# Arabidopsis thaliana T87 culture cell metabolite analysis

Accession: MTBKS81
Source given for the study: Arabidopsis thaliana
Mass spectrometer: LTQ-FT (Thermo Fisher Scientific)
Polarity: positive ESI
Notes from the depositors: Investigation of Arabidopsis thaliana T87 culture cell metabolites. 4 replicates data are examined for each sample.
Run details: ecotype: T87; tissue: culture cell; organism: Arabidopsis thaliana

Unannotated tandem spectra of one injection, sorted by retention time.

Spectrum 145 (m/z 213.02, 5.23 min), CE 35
peak_mz, I
166.80, 100
171.18, 5
171.90, 11

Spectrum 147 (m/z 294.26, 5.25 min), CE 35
peak_mz, I
249.02, 100
250.07, 9

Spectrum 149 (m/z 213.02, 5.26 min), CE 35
peak_mz, I
166.77, 100
171.28, 4
172.03, 10

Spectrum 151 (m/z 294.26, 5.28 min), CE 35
peak_mz, I
249.02, 100
250.16, 9

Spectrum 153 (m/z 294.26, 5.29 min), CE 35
peak_mz, I
249.03, 100
249.99, 11

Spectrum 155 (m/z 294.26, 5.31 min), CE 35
peak_mz, I
249.05, 100
250.18, 9

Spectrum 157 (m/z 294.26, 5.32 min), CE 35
peak_mz, I
249.06, 100
250.14, 10

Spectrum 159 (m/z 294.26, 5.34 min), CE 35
peak_mz, I
249.06, 100
250.07, 9

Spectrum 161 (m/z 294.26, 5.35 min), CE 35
peak_mz, I
249.08, 100
250.11, 10

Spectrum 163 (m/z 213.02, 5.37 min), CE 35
peak_mz, I
166.84, 100
171.15, 5
171.85, 12

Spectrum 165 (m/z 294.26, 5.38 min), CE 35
peak_mz, I
248.97, 100
250.01, 12

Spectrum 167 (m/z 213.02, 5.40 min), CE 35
peak_mz, I
166.82, 100
171.18, 5
171.87, 11

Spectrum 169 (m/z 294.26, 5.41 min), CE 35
peak_mz, I
249.05, 100
250.06, 9

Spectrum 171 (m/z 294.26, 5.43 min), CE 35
peak_mz, I
249.08, 100
250.07, 9

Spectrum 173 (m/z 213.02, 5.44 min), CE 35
peak_mz, I
166.79, 100
171.17, 4
171.94, 11

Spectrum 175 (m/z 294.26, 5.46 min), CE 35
peak_mz, I
249.01, 100
250.09, 10

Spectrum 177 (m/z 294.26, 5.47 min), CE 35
peak_mz, I
249.07, 100
250.06, 9

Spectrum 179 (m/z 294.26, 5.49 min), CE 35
peak_mz, I
249.00, 100
249.98, 12

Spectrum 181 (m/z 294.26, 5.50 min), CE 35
peak_mz, I
249.07, 100
250.08, 10

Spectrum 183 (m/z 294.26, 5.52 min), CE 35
peak_mz, I
249.04, 100
250.01, 11

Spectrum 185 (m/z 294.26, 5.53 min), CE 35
peak_mz, I
249.05, 100
250.11, 9

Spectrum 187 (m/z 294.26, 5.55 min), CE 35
peak_mz, I
249.01, 100
250.08, 8

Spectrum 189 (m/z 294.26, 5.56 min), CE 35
peak_mz, I
249.00, 100
250.06, 11

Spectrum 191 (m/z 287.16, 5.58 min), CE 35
peak_mz, I
173.09, 20
215.02, 12
239.99, 100
240.82, 62
241.68, 21
243.14, 13
244.90, 35
246.95, 25
259.20, 14
260.76, 10
264.83, 21
267.15, 68
267.97, 10
268.82, 51
270.25, 20
272.41, 15
275.83, 18
285.09, 10

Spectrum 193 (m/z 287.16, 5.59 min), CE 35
peak_mz, I
199.13, 29
228.88, 19
239.93, 100
241.14, 53
242.09, 16
244.78, 24
245.44, 5
246.72, 30
247.38, 15
265.24, 20
265.95, 22
269.01, 38
270.38, 42
273.96, 39
285.30, 7

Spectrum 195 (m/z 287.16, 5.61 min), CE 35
peak_mz, I
198.95, 23
219.10, 36
239.81, 100
241.79, 27
245.11, 11
245.73, 25
267.80, 25
269.16, 43

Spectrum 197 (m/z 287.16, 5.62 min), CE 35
peak_mz, I
151.27, 24
203.12, 39
218.85, 16
227.27, 100
240.42, 35
241.20, 11
243.14, 21

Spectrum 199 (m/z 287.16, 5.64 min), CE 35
peak_mz, I
124.74, 25
125.69, 61
192.03, 100
203.11, 44
205.01, 55
240.78, 35
244.98, 25
259.35, 42
269.22, 25

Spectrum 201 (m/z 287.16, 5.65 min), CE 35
peak_mz, I
125.01, 85
128.97, 20
188.89, 30
203.56, 57
212.19, 99
220.30, 75
239.86, 100
241.03, 25

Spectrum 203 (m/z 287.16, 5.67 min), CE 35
peak_mz, I
124.90, 51
191.39, 100
203.25, 95
240.87, 27
267.93, 81

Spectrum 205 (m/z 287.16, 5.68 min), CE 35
peak_mz, I
115.03, 18
124.86, 50
202.04, 25
213.11, 89
241.61, 55
259.12, 100
269.02, 19

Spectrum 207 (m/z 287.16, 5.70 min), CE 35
peak_mz, I
111.04, 100
122.98, 28
123.92, 12
124.83, 41
152.00, 18
203.05, 14
213.07, 66
241.02, 14

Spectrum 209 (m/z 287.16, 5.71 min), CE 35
peak_mz, I
201.25, 39
212.78, 100

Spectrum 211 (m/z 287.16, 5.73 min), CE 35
peak_mz, I
123.08, 17
124.94, 20
212.93, 100
219.39, 42
227.14, 7

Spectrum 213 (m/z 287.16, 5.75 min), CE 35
peak_mz, I
122.67, 66
125.01, 100
199.13, 51
212.91, 38
214.75, 28

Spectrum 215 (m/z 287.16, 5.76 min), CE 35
peak_mz, I
114.88, 4
118.98, 11
122.80, 12
200.83, 9
203.07, 42
212.93, 100
251.14, 9
268.98, 9
270.13, 35

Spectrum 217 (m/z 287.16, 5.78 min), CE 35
peak_mz, I
116.97, 4
118.87, 14
123.15, 12
125.01, 16
201.01, 13
202.97, 28
212.91, 100
221.19, 8
248.05, 5
268.72, 7

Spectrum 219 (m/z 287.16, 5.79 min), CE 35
peak_mz, I
115.08, 14
116.79, 3
123.01, 9
124.81, 6
189.13, 4
200.97, 26
202.89, 18
206.77, 3
212.88, 100
214.83, 8
219.22, 9
240.63, 4
268.59, 22

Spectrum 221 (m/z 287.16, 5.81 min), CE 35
peak_mz, I
106.96, 24
114.85, 10
117.04, 33
118.88, 10
124.96, 25
188.87, 18
200.97, 41
202.02, 5
202.94, 26
210.81, 9
212.82, 100
219.09, 11
224.75, 20
240.14, 22
241.15, 6
268.74, 39

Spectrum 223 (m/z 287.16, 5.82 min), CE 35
peak_mz, I
114.87, 58
116.96, 21
167.71, 6
175.05, 12
198.21, 41
202.06, 13
206.74, 8
212.81, 60
224.70, 51
241.16, 17
242.94, 12
268.85, 100
269.60, 7

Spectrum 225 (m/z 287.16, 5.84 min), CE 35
peak_mz, I
107.17, 23
115.00, 26
117.17, 11
124.92, 19
189.05, 31
198.80, 60
200.12, 18
200.90, 83
202.23, 74
207.17, 19
212.89, 100
218.99, 93
224.64, 34
225.67, 11
241.09, 40
243.17, 12
268.90, 66
269.94, 36

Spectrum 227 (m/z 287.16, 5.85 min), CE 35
peak_mz, I
113.09, 8
115.05, 12
116.88, 19
118.88, 19
122.98, 26
125.02, 16
189.10, 15
200.88, 62
201.83, 28
212.94, 61
219.10, 100
224.99, 20
240.84, 14
270.05, 33

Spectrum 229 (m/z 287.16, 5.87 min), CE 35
peak_mz, I
107.10, 7
114.88, 14
116.83, 17
118.85, 22
122.88, 10
125.10, 13
200.68, 13
201.87, 10
203.93, 3
210.87, 15
218.98, 38
219.96, 7
223.88, 7
225.12, 5
240.06, 20
241.30, 9
250.03, 12
268.91, 100

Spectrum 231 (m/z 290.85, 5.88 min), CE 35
peak_mz, I
122.99, 3
206.82, 100

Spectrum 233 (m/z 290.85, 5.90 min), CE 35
peak_mz, I
206.85, 100

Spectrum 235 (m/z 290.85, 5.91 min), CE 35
peak_mz, I
122.87, 3
206.84, 100

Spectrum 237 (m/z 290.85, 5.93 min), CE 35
peak_mz, I
206.79, 100

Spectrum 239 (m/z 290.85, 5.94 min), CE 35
peak_mz, I
122.90, 3
206.80, 100

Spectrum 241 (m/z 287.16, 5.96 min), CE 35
peak_mz, I
106.91, 21
114.89, 9
116.93, 6
177.13, 9
199.05, 4
200.86, 8
207.18, 4
212.80, 12
218.93, 59
220.15, 13
227.26, 4
241.12, 57
247.82, 100
249.58, 67
250.19, 5
251.25, 38
268.77, 67

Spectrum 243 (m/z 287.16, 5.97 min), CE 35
peak_mz, I
106.93, 8
185.16, 11
202.00, 17
203.14, 10
203.99, 13
206.93, 13
209.96, 14
215.01, 6
218.92, 16
225.16, 13
226.16, 9
240.18, 7
245.14, 5
247.88, 100
250.01, 39
251.04, 29
252.12, 19
268.99, 79

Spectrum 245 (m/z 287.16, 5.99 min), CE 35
peak_mz, I
107.05, 8
115.13, 4
122.96, 6
136.82, 6
157.26, 7
198.24, 5
200.96, 9
203.08, 9
210.04, 5
212.88, 5
218.96, 4
226.94, 6
247.95, 100
248.84, 6
249.98, 80
251.55, 10
252.18, 12
269.14, 65

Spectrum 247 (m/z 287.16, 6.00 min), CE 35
peak_mz, I
90.20, 7
125.02, 8
137.22, 5
189.15, 11
198.16, 37
199.24, 5
206.55, 11
210.88, 7
212.67, 11
219.04, 9
220.24, 5
224.87, 6
241.25, 4
247.94, 100
249.98, 97
251.19, 16
251.99, 11
269.00, 62

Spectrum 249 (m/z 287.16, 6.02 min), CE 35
peak_mz, I
106.83, 4
136.89, 4
193.04, 6
198.14, 46
199.25, 4
201.29, 4
207.16, 3
212.90, 7
223.08, 5
224.71, 4
242.77, 5
248.03, 54
249.10, 9
250.03, 71
251.57, 4
252.98, 6
269.07, 100
270.09, 17

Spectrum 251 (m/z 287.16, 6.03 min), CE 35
peak_mz, I
106.09, 5
156.08, 6
175.13, 8
189.05, 7
196.88, 6
198.31, 100
199.16, 10
225.01, 10
226.43, 17
233.37, 6
240.99, 10
247.92, 95
249.90, 68
251.16, 12
253.19, 5
263.78, 8
268.99, 84
269.92, 16

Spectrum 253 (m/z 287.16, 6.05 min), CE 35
peak_mz, I
90.16, 4
105.96, 12
155.50, 9
157.04, 8
196.98, 7
198.17, 71
201.82, 4
209.63, 6
211.15, 6
225.14, 10
240.12, 6
241.08, 6
247.93, 37
250.05, 44
251.36, 7
252.46, 8
268.79, 100
269.95, 15

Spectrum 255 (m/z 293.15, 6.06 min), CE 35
peak_mz, I
112.95, 4
130.02, 3
147.05, 100
248.99, 74

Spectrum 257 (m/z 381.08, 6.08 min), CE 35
peak_mz, I
120.08, 11
131.45, 12
217.91, 11
223.04, 30
234.14, 84
248.00, 100
259.86, 13
261.13, 22
262.02, 11
273.03, 12
290.11, 45
291.90, 55
293.04, 19
344.36, 12
345.91, 32
363.18, 99
364.26, 42
364.98, 12

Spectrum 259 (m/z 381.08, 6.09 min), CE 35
peak_mz, I
185.20, 4
223.08, 10
234.08, 7
235.14, 12
243.21, 4
248.04, 24
259.88, 5
260.95, 10
262.01, 3
290.14, 100
290.95, 3
291.80, 23
318.06, 3
346.19, 7
359.85, 4
361.03, 9
363.87, 23

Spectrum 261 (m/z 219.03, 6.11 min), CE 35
peak_mz, I
90.10, 8
116.30, 17
117.05, 8
122.67, 4
129.88, 17
132.15, 4
137.01, 4
144.05, 4
149.32, 4
163.17, 8
174.47, 4
177.05, 6
177.97, 5
189.34, 15
201.05, 100
202.14, 17
203.38, 17
204.04, 5

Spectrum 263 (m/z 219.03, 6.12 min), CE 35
peak_mz, I
107.26, 7
108.92, 7
126.80, 12
131.37, 19
148.12, 14
162.94, 15
170.11, 20
189.19, 93
191.91, 12
194.58, 100
200.82, 93
201.78, 57
203.32, 21
204.38, 14
210.61, 26

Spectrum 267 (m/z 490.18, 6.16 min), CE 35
peak_mz, I
147.30, 3
148.02, 100

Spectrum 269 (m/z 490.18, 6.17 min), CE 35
peak_mz, I
148.02, 100

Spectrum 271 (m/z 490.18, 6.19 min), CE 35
peak_mz, I
147.96, 100

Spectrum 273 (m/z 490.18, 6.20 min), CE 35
peak_mz, I
148.01, 100

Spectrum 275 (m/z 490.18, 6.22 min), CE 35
peak_mz, I
148.03, 100

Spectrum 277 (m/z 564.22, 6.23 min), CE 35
peak_mz, I
254.95, 100
324.80, 6
416.77, 42

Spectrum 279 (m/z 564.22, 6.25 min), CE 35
peak_mz, I
254.85, 100
324.93, 5
416.73, 45

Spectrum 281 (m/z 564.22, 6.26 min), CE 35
peak_mz, I
254.86, 100
325.01, 4
416.81, 46

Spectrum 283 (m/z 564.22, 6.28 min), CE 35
peak_mz, I
254.89, 100
416.74, 45

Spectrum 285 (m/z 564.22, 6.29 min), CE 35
peak_mz, I
254.91, 100
324.73, 4
416.86, 39

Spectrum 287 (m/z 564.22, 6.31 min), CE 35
peak_mz, I
254.94, 100
324.76, 5
416.86, 34

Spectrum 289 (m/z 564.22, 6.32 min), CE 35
peak_mz, I
254.89, 100
324.93, 4
416.80, 45

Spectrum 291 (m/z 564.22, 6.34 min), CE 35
peak_mz, I
255.02, 100
324.56, 4
416.78, 45

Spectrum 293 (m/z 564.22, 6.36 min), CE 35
peak_mz, I
254.88, 100
324.89, 4
416.76, 47
